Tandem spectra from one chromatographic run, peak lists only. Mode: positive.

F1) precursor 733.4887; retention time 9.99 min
{733.4875|1000, 730.5248|375, 279.0733|370, 731.5283|213, 297.0844|185, 673.4671|182, 233.0658|101, 239.0744|97, 361.2633|80, 184.0541|79, 674.4658|66, 477.3165|64, 280.0793|58, 294.1223|52, 383.3599|51, 251.0788|45, 353.1476|44, 561.3366|41, 362.2639|41, 205.0683|41, 618.4009|40, 429.3714|38}

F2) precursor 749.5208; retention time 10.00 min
{749.5202|1000, 184.0528|284, 497.3002|153, 746.5594|152, 747.5114|115, 747.5427|115, 493.2730|108, 361.2640|59, 498.3074|53, 185.0556|52, 383.3658|39, 474.1794|34, 161.1093|31, 95.0547|29, 688.4886|27, 384.3640|26, 612.4932|26, 581.4430|25, 313.2643|23, 494.2652|23, 687.4830|21, 104.0762|20}

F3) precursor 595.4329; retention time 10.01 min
{595.4326|1000, 339.1846|101, 593.4225|44, 341.1972|31, 340.1846|31, 592.6751|23, 592.4859|21, 133.0722|20, 310.2999|20, 343.2126|19, 593.6741|18, 325.1998|18, 577.4187|17, 579.4301|15, 592.4100|15, 237.0582|15, 323.1869|13, 592.4501|12, 135.0505|11, 283.1532|11, 321.1729|11, 337.1677|11}

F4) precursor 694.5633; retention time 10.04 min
{691.5134|1000, 692.5166|608, 315.2206|147, 289.2018|80, 283.1916|66, 612.4930|62, 316.2212|40, 411.2668|37, 257.1787|32, 649.4649|28, 197.0620|26, 357.1892|24, 227.1625|23, 199.0913|22, 147.0555|21, 239.1618|21, 157.0813|20, 241.1829|20, 183.0956|19, 353.2235|19, 149.1081|18, 184.0524|18}

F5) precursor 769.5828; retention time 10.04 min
{769.5834|1000, 184.0520|215, 766.5767|57, 767.5675|50, 251.0751|43, 308.1370|34, 766.6326|25, 708.4988|25, 666.5368|24, 269.0863|23, 707.5027|22, 766.5245|22, 709.5109|21, 612.4971|20, 181.0304|20, 531.4359|20, 613.5075|20, 146.9589|18, 711.5265|17, 233.0656|16, 382.2163|16, 767.6492|15}

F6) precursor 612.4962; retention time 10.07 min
{612.4962|1000, 609.4347|119, 610.4294|54, 327.2198|51, 341.2012|47, 359.2190|28, 610.6754|28, 205.1017|27, 357.1926|26, 445.3215|25, 339.1851|25, 323.1372|24, 353.1957|21, 344.2268|21, 609.3240|21, 282.2694|20, 299.2983|20, 593.6068|19, 610.5536|19, 352.7976|18, 163.0485|18, 355.1821|18}

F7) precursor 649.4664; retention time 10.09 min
{649.4647|1000, 647.4495|947, 213.0560|231, 535.3224|197, 589.4463|195, 521.5114|114, 536.3246|70, 537.3293|68, 503.4966|61, 305.1646|57, 522.5167|56, 285.2083|54, 477.3136|50, 264.2544|50, 265.2569|49, 590.4434|46, 214.0608|45, 167.0485|45, 281.2587|42, 646.4766|40, 195.0479|40, 423.1929|36}

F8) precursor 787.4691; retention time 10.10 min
{561.4470|1000, 562.4493|460, 787.4696|239, 184.0522|192, 508.2033|136, 563.4499|110, 785.5499|100, 323.2087|93, 785.6273|82, 549.2313|60, 579.2830|60, 784.6532|48, 353.2568|40, 509.2145|36, 226.9298|35, 313.2582|35, 269.0880|32, 783.6445|31, 333.1649|28, 649.5173|27, 521.4439|27, 550.2357|27}

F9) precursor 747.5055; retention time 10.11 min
{747.5042|1000, 744.5415|478, 269.0881|297, 745.5455|262, 251.0760|235, 184.0526|226, 687.4824|158, 688.4850|77, 575.3555|75, 684.5208|68, 233.0640|66, 635.3768|45, 205.0676|44, 187.0544|43, 308.1374|42, 572.3942|39, 270.0924|38, 252.0794|37, 632.4125|34, 576.3596|31, 685.5162|28, 744.0530|25}

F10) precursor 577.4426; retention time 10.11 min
{577.4427|1000, 295.1767|99, 325.2032|36, 323.1866|34, 575.4603|23, 535.3940|21, 296.1787|18, 575.4167|18, 237.1300|14, 107.0554|10, 93.0372|6, 161.0738|6, 536.3969|6, 133.0751|5, 109.0724|5, 159.0908|5}

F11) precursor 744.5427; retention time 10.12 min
{744.5427|1000, 269.0879|662, 251.0765|531, 184.0528|517, 687.4824|337, 742.5273|245, 684.5167|152, 233.0645|151, 575.3554|121, 308.1364|112, 685.5220|105, 688.4899|104, 205.0667|90, 635.3749|89, 572.3871|76, 223.0776|64, 252.0785|63, 579.4375|63, 270.0930|52, 627.4574|49, 187.0552|43, 573.3953|40}

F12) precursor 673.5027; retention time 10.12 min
{613.4798|1000, 357.2319|899, 673.5011|500, 614.4858|440, 671.4835|261, 611.4648|259, 358.2342|187, 355.2146|179, 615.4881|151, 612.4687|137, 317.2376|116, 670.4741|77, 356.2161|68, 303.2207|61, 355.1839|48, 215.1605|38, 327.2200|36, 147.0945|34, 181.0635|33, 183.0445|33, 189.1396|32, 269.2083|31}

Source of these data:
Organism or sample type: Sarcophyton trocheliophorum
MS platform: maXis
Sample: extract: dichloromethane-methanol (1:1); latitude and longitude as deposited: 7.54 N, 134.47 E; material: soft coral tissue, dried; method: C18 reverse phase, ESI positive, maXis
Study: Sarcophyton coral samples from Palau
